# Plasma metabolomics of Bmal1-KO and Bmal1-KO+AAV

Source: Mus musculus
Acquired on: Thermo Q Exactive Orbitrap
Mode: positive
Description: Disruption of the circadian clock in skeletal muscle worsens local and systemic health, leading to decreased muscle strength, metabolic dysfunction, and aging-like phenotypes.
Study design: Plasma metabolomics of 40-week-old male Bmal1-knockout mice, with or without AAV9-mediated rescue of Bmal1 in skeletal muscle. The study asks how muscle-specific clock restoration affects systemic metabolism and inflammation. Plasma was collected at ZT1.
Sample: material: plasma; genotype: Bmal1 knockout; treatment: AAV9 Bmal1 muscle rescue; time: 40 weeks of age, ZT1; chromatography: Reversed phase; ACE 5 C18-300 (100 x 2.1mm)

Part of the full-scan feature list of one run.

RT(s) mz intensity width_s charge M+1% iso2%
490 114.128 1.0e6 3 1 9 -
498 134.060 1.6e6 5 1 8 -
499 217.097 4.3e6 3 1 14 1
499 246.169 3.9e6 2 1 13 1
499 340.102 3.6e6 2 1 17 3
499 220.115 3.3e6 2 1 14 1
503 167.106 1.0e6 2 1 11 -
508 174.112 3.8e6 2 1 9 1
508 128.107 1.3e6 3 1 7 -
510 194.081 6.2e6 3 1 11 1
524 174.112 1.7e6 3 1 9 -
524 134.045 8.8e6 3 1 4 1
524 256.078 1.5e6 3 1 9 2
524 178.034 1.0e6 3 1 6 1
537 134.060 1.5e6 3 1 8 -
540 208.096 1.6e6 3 1 12 1
540 163.132 2.8e6 3 1 9 1
540 185.114 1.3e6 3 1 8 -
543 452.736 2.0e6 3 2 56 -
549 260.185 1.0e6 3 1 14 -
556 208.096 1.9e6 3 1 11 1
559 99.531 1.2e6 224 - - -
564 247.107 1.1e6 3 1 14 2
566 206.081 2.6e6 3 1 11 1
573 171.149 2.0e6 3 1 9 -
575 131.049 5.7e6 3 1 10 -
575 206.081 3.4e6 3 1 12 1
577 614.344 5.7e6 3 2 71 -
588 200.128 1.0e6 3 1 11 -
594 200.128 1.1e6 3 1 10 -
597 146.060 3.2e6 3 1 10 -
604 176.070 1.3e6 3 1 11 -
612 304.114 1.1e7 2 1 16 2
612 320.088 1.1e6 2 1 16 9
612 182.081 1.1e8 2 1 10 1
612 165.054 1.6e7 2 1 10 1
612 136.075 8.1e6 2 1 9 -
612 180.065 5.4e6 2 1 9 -
612 226.070 4.9e6 2 1 11 2
612 123.044 2.4e6 2 1 7 -
612 119.049 2.1e6 2 - - -
612 173.539 1.0e6 3 2 13 -
612 83.061 2.3e6 4 1 6 -
644 94.045 1.2e6 161 - - -
645 190.086 2.4e6 3 1 11 1
649 347.221 2.7e6 3 1 23 3
650 140.068 1.3e6 81 - - -
659 246.242 3.1e6 3 1 15 1
665 90.526 1.5e6 227 - - -
665 130.086 1.1e7 3 1 7 -
665 132.102 4.3e6 3 1 6 -
665 176.091 1.5e6 3 1 7 1
680 163.111 2.2e6 3 1 12 -
691 158.154 4.9e6 3 1 10 -
696 165.542 1.0e6 4 - - -
696 288.120 8.8e6 3 1 14 2
696 131.049 1.3e6 3 1 9 7
696 166.086 2.9e8 3 1 10 1
696 120.081 7.1e7 3 1 9 -
696 164.070 1.3e7 3 1 9 -
696 210.075 9.0e6 3 1 11 1
696 575.232 3.0e6 2 1 30 6
696 149.059 2.8e6 3 1 10 -
696 103.054 1.4e6 3 1 10 -
696 167.083 1.2e6 3 - - -
696 310.101 1.0e6 3 1 20 -
696 146.060 1.7e6 3 1 11 -
697 614.243 1.2e6 2 1 35 -
697 205.097 3.9e7 3 1 12 1
697 249.086 3.3e7 3 1 13 1
697 188.070 1.8e7 3 1 12 1
697 327.130 1.0e7 3 1 18 2
697 305.148 3.2e6 3 1 18 3
697 159.091 2.9e6 3 1 10 -
697 231.076 1.6e6 3 1 14 -
697 130.065 1.2e6 3 1 10 -
700 102.034 3.1e6 89 - - -
700 90.526 1.4e6 84 - - -
710 306.263 2.0e6 3 1 18 3
713 560.333 1.0e6 3 1 32 7
713 104.107 1.0e6 3 1 5 -
728 274.273 1.4e7 3 1 18 2
731 230.247 1.1e6 3 1 16 1
743 171.138 1.4e6 4 1 10 -
761 393.285 2.0e7 3 1 24 3
761 421.316 1.3e6 3 1 27 6
761 111.039 1.3e6 47 - - -
762 376.258 1.1e7 3 1 24 3
762 398.240 2.9e6 3 1 23 3
762 140.068 1.2e6 88 - - -
763 468.307 2.8e6 3 1 25 4
767 179.106 1.2e6 3 1 11 -
768 494.323 1.1e6 4 1 25 -
769 518.323 3.5e6 3 1 29 6
769 542.323 2.0e6 3 1 32 7
775 295.189 1.5e6 3 1 18 3
777 104.107 2.1e6 6 1 6 -
778 494.323 1.1e7 4 1 27 5
778 516.305 1.8e6 5 1 28 -
779 230.247 1.6e6 4 1 15 1
781 478.292 5.3e6 3 1 26 5
782 502.291 5.2e6 3 1 27 5
783 526.291 5.5e6 3 1 30 5
787 542.320 3.3e6 3 1 30 -
788 520.338 6.9e7 4 1 29 5
788 279.646 1.6e6 3 - - -
789 544.338 2.3e7 3 1 31 6
789 568.338 1.3e7 3 1 34 7
790 526.291 1.2e7 3 1 31 6
790 478.292 1.6e7 3 1 25 5
790 502.291 1.5e7 3 1 28 5
791 250.118 1.6e6 3 1 13 -
793 482.323 1.9e6 4 1 26 4
794 104.107 1.5e6 2 1 7 -
795 590.320 2.1e6 2 1 34 6
795 303.646 1.0e6 2 2 34 -
795 568.338 4.7e7 3 1 34 7
796 291.646 1.1e6 3 2 35 -
796 566.320 1.8e6 4 1 34 -
796 544.338 8.3e7 3 1 31 6
797 520.338 2.4e8 4 1 29 5
797 542.320 5.1e6 7 1 33 -
798 279.646 2.5e6 5 2 33 -
801 302.304 1.5e6 3 1 18 3
801 183.080 1.4e6 3 1 14 -
803 199.169 1.1e6 4 1 14 -
805 104.107 2.0e6 11 1 6 -
808 118.086 2.9e6 22 1 5 -
808 102.034 2.0e6 23 - - -
810 546.354 2.6e6 5 1 32 6
810 570.354 1.9e6 3 1 33 7
813 195.101 2.2e7 3 1 12 1
813 167.070 2.9e6 3 1 9 1
814 496.338 3.8e7 4 1 27 5
814 518.320 3.9e6 5 1 27 -
815 454.291 6.7e6 3 1 24 4
819 546.354 1.1e7 5 1 32 6
819 568.336 1.9e6 5 1 33 -
821 104.107 1.8e6 6 1 6 -
824 496.338 2.7e8 4 1 27 5
824 518.320 5.8e6 9 1 28 -
824 570.353 2.2e6 4 1 34 -
824 199.169 1.1e6 8 - - -
824 991.670 1.8e7 3 1 52 16
826 522.353 1.1e7 4 1 30 6
826 480.308 2.9e6 3 1 26 5
831 104.107 1.6e6 5 1 6 -
836 522.354 9.1e7 4 1 29 6
838 544.335 4.3e6 8 1 28 -
840 104.107 1.8e6 24 1 6 -
841 482.359 1.3e6 4 1 27 5
842 520.339 1.0e6 1 1 31 -
843 303.231 3.8e6 3 1 22 2
843 243.135 1.4e6 3 1 15 2
843 221.153 4.4e6 3 1 15 1
843 165.091 1.6e6 3 1 10 -
843 238.179 1.4e6 3 1 16 1
846 102.034 1.4e6 39 - - -
852 548.369 5.3e6 3 1 31 6
858 510.354 3.9e6 4 1 28 5
859 294.205 1.2e6 3 1 17 2
860 235.168 1.8e6 3 1 17 2
872 118.086 2.9e6 54 1 5 -
878 482.323 3.5e6 3 1 25 5
881 546.351 2.1e6 4 - - -
881 524.369 1.2e7 5 1 29 5
887 758.567 3.9e6 14 1 47 13
887 807.570 1.2e6 15 - - -
889 104.107 1.5e6 3 1 5 -
889 482.404 1.2e6 5 - - -
890 313.142 1.9e6 2 1 21 3
890 279.158 4.8e6 4 1 18 3
890 149.023 3.5e6 4 1 10 1
890 205.085 2.2e6 3 1 13 1
893 524.370 1.2e8 5 1 29 6
893 310.161 1.9e6 6 2 34 -
895 438.378 1.8e6 5 1 25 4
896 546.351 5.1e6 10 1 28 6
899 550.385 7.2e6 5 1 31 -
899 394.351 1.7e6 5 1 23 4
899 572.367 1.1e6 4 1 30 6
900 98.512 2.2e6 88 - - -
901 104.107 1.7e6 13 - - -
904 350.325 1.2e6 5 1 21 3
905 369.350 8.7e6 63 - - -
907 758.567 4.1e6 35 1 48 14
907 806.567 2.6e6 35 1 51 -
909 370.354 2.6e6 36 1 15 -
910 110.020 5.9e6 64 - - -
910 199.169 1.2e6 3 1 12 -
912 785.586 1.2e6 113 1 48 16
915 355.283 1.4e7 3 1 23 3
915 263.236 4.4e6 3 1 19 2
915 337.272 4.3e6 3 1 23 3
915 140.068 1.2e6 33 1 7 -
919 784.582 2.5e6 116 - - -
925 355.283 1.9e6 3 1 23 3
932 538.385 1.3e6 6 1 30 6
935 279.231 1.1e6 3 1 20 -
951 329.246 4.0e6 3 1 24 3
